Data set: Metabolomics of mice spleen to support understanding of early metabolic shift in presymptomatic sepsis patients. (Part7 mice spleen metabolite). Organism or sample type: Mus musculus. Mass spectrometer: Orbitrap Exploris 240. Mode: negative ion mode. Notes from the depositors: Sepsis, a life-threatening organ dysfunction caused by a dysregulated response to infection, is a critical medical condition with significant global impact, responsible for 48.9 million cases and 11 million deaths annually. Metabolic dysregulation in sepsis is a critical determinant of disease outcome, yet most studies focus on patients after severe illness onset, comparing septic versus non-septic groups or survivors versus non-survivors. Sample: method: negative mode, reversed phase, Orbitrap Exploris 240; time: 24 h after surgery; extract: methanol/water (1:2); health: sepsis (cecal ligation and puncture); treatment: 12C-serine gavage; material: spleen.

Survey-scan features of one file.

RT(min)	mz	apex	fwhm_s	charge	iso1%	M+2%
4.72	418.231	1.3e5	3	-	-	-
4.72	427.060	1.2e5	3	-	-	-
4.72	392.091	1.1e5	3	-	-	-
4.72	816.436	7.1e4	3	2	92	-
4.72	417.032	5.3e4	2	-	-	-
4.72	538.022	4.7e4	3	-	-	-
4.74	368.025	2.5e5	3	-	-	-
4.74	249.091	2.2e5	3	-	-	-
4.74	330.052	1.8e5	2	-	-	-
4.74	331.060	1.4e5	3	-	-	-
4.74	333.060	7.2e4	2	-	-	-
4.74	149.887	6.7e4	26	-	-	-
4.74	213.124	6.5e4	3	-	-	-
4.74	389.035	4.8e4	2	-	-	-
4.74	444.045	4.4e4	3	-	-	-
4.75	235.120	7.9e4	3	-	-	-
4.75	258.916	7.6e4	25	-	-	-
4.75	267.146	4.8e4	3	-	-	-
4.75	159.916	3.8e4	25	-	-	-
4.75	137.036	3.6e4	14	-	-	-
4.76	126.881	2.6e5	11	-	-	-
4.76	239.903	2.3e5	27	-	-	-
4.76	170.871	2.2e5	26	-	-	-
4.76	128.878	1.7e5	26	-	-	-
4.76	301.131	1.3e5	3	-	-	-
4.76	238.858	1.1e5	25	-	-	-
4.76	134.988	1.1e5	55	-	-	-
4.76	138.907	9.2e4	26	-	-	-
4.76	231.871	9.0e4	26	-	-	-
4.77	172.868	1.4e5	26	-	-	-
4.77	326.830	1.3e5	27	-	-	-
4.77	603.338	1.2e5	3	-	-	-
4.77	197.890	8.4e4	25	-	-	-
4.77	153.900	8.2e4	26	-	-	-
4.77	339.941	6.6e4	2	-	-	-
4.77	375.918	6.0e4	3	-	-	-
4.77	199.072	5.7e4	6	-	-	-
4.77	251.053	5.1e4	3	-	-	-
4.77	377.915	4.9e4	4	-	-	-
4.77	207.976	4.8e4	56	-	-	-
4.77	189.870	4.5e4	13	-	-	-
4.77	349.970	4.2e4	2	-	-	-
4.78	199.899	9.6e4	23	-	-	-
4.78	240.855	6.9e4	26	-	-	-
4.78	274.141	4.6e4	3	-	-	-
4.78	226.901	4.3e4	20	-	-	-
4.79	91.912	4.9e4	12	-	-	-
4.79	656.715	4.4e4	21	1	31	-
4.80	396.189	2.5e5	4	1	20	-
4.80	155.874	2.1e5	27	-	-	-
4.80	244.130	8.9e4	3	-	-	-
4.80	453.786	5.7e4	27	-	-	-
4.80	210.884	5.4e4	15	-	-	-
4.80	286.189	4.6e4	3	-	-	-
4.81	337.044	2.4e5	3	-	-	-
4.81	288.120	5.7e4	3	-	-	-
4.82	277.086	1.9e5	3	-	-	-
4.82	382.173	1.3e5	3	1	19	-
4.82	136.863	1.2e5	28	-	-	-
4.82	831.422	1.2e5	3	1	43	-
4.82	349.868	8.5e4	56	-	-	-
4.82	212.882	4.4e4	31	-	-	-
4.82	246.965	4.0e4	19	-	-	-
4.82	402.236	3.7e4	3	-	-	-
4.84	886.465	2.0e5	3	2	84	-
4.84	265.890	4.5e4	11	-	-	-
4.84	143.884	3.8e4	15	-	-	-
4.85	197.902	2.4e5	23	-	-	-
4.85	205.840	2.4e5	12	-	-	-
4.85	207.837	2.3e5	15	-	-	-
4.85	123.902	1.1e5	25	-	-	-
4.85	161.850	1.1e5	13	-	-	-
4.85	163.847	9.5e4	11	-	-	-
4.85	197.808	9.2e4	14	-	-	-
4.85	209.834	8.2e4	14	-	-	-
4.85	129.867	7.8e4	12	-	-	-
4.85	293.885	7.5e4	11	-	-	-
4.85	303.913	7.3e4	21	-	-	-
4.85	223.902	7.2e4	22	-	-	-
4.85	187.873	6.9e4	11	-	-	-
4.85	153.913	6.8e4	23	-	-	-
4.85	148.879	6.8e4	14	-	-	-
4.85	275.919	4.9e4	19	-	-	-
4.85	213.873	4.9e4	15	-	-	-
4.85	242.887	4.4e4	11	-	-	-
4.85	258.146	3.9e4	3	-	-	-
4.85	228.846	3.8e4	11	-	-	-
4.85	283.856	3.8e4	11	-	-	-
4.85	165.844	3.7e4	11	-	-	-
4.85	230.843	3.6e4	7	-	-	-
4.86	309.109	2.5e5	3	1	13	-
4.86	221.842	1.4e5	15	-	-	-
4.86	257.819	7.3e4	14	-	-	-
4.86	195.811	6.6e4	15	-	-	-
4.87	393.039	6.2e4	3	-	-	-
4.88	730.365	1.7e5	3	1	33	-
4.88	511.793	9.6e4	25	-	-	-
4.88	888.444	8.2e4	3	-	-	-
4.88	255.822	6.1e4	15	-	-	-
4.88	265.851	5.3e4	19	-	-	-
4.88	352.854	3.8e4	34	-	-	-
4.89	219.845	2.0e5	16	-	-	-
4.89	91.912	5.7e4	10	-	-	-
4.89	252.916	4.7e4	15	-	-	-
4.89	199.805	3.7e4	16	-	-	-
4.90	211.918	1.6e5	22	-	-	-
4.90	601.248	1.3e5	3	-	-	-
4.90	133.907	7.3e4	11	-	-	-
4.90	238.875	7.1e4	15	-	-	-
4.90	141.868	5.0e4	25	-	-	-
4.90	158.908	4.8e4	19	-	-	-
4.90	123.878	4.2e4	16	-	-	-
4.92	637.343	2.1e5	3	1	34	-
4.92	357.225	8.1e4	3	-	-	-
4.92	358.047	6.4e4	3	-	-	-
4.92	348.018	4.8e4	3	-	-	-
4.92	229.902	4.8e4	12	-	-	-
4.92	359.055	4.7e4	3	-	-	-
4.92	201.889	4.3e4	14	-	-	-
4.93	315.204	1.3e5	3	-	-	-
4.93	800.442	1.1e5	3	2	76	-
4.93	823.444	9.3e4	3	2	95	-
4.93	290.063	8.2e4	3	-	-	-
4.93	338.859	7.4e4	27	-	-	-
4.93	773.454	6.4e4	3	-	-	-
4.94	263.044	2.4e5	3	-	-	-
4.94	273.073	1.8e5	3	-	-	-
4.94	487.234	1.7e5	3	2	54	-
4.94	353.929	1.6e5	3	-	-	-
4.94	466.279	1.5e5	3	1	20	-
4.94	179.981	4.0e4	38	-	-	-
4.95	518.248	2.1e5	3	-	-	-
4.95	396.026	1.7e5	3	-	-	-
4.95	643.317	1.4e5	3	-	-	-
4.95	385.997	1.1e5	3	-	-	-
4.95	375.969	1.1e5	3	-	-	-
4.95	357.251	1.1e5	3	-	-	-
4.95	694.314	1.0e5	3	-	-	-
4.95	409.257	1.0e5	3	-	-	-
4.95	516.268	8.2e4	2	-	-	-
4.95	455.262	8.1e4	3	-	-	-
4.95	359.157	5.9e4	3	-	-	-
4.95	377.966	4.3e4	3	-	-	-
4.95	204.897	4.2e4	27	-	-	-
4.95	146.935	3.8e4	26	-	-	-
4.96	420.225	1.0e5	3	-	-	-
4.96	248.887	1.0e5	25	-	-	-
4.96	182.897	9.7e4	26	-	-	-
4.96	285.909	5.4e4	38	-	-	-
4.96	203.906	5.0e4	26	-	-	-
4.96	466.793	3.7e4	15	-	-	-
4.97	136.910	2.8e5	26	-	-	-
4.97	180.900	2.7e5	26	-	-	-
4.97	126.881	2.4e5	7	-	-	-
4.97	193.877	7.9e4	26	-	-	-
4.98	695.421	1.6e5	3	2	72	-
4.98	723.932	1.3e5	3	2	61	-
4.98	766.386	1.2e5	3	-	-	-
4.98	718.424	1.0e5	3	2	56	-
4.99	371.981	2.8e5	3	-	-	-
4.99	361.953	2.1e5	3	-	-	-
4.99	337.012	1.6e5	3	-	-	-
4.99	326.984	1.6e5	3	-	-	-
4.99	363.950	1.3e5	2	-	-	-
4.99	373.979	9.4e4	3	-	-	-
4.99	258.146	8.8e4	3	-	-	-
4.99	524.284	8.7e4	3	-	-	-
4.99	482.944	6.6e4	2	-	-	-
4.99	353.057	4.4e4	3	-	-	-
5.00	289.104	2.8e5	3	-	-	-
5.00	325.989	2.3e5	3	-	-	-
5.00	338.015	1.5e5	3	-	-	-
5.00	327.987	1.5e5	3	-	-	-
5.00	334.081	1.2e5	3	-	-	-
5.00	300.042	8.6e4	3	-	-	-
5.00	386.113	7.1e4	3	-	-	-
5.00	291.021	6.7e4	3	-	-	-
5.00	301.050	5.9e4	3	-	-	-
5.00	290.013	5.7e4	3	-	-	-
5.00	326.997	5.1e4	3	-	-	-
5.00	354.176	4.4e4	3	-	-	-
5.00	288.157	4.2e4	3	-	-	-
5.01	244.130	1.7e5	3	-	-	-
5.01	261.109	1.5e5	3	-	-	-
5.01	496.242	5.5e4	2	-	-	-
5.01	245.097	3.7e4	3	-	-	-
5.03	439.195	2.0e5	3	-	-	-
5.03	324.168	1.6e5	3	1	16	-
5.04	345.214	6.2e4	3	-	-	-
5.04	358.047	6.2e4	3	-	-	-
5.04	348.018	5.3e4	3	-	-	-
5.04	429.126	3.8e4	3	-	-	-
5.05	205.035	4.4e4	3	-	-	-
5.06	305.047	1.9e5	3	-	-	-
5.06	589.073	1.5e5	3	-	-	-
5.06	335.061	1.5e5	3	-	-	-
5.06	588.066	1.0e5	3	-	-	-
5.06	557.137	9.2e4	3	-	-	-
5.06	135.032	9.0e4	3	-	-	-
5.06	512.929	8.7e4	3	-	-	-
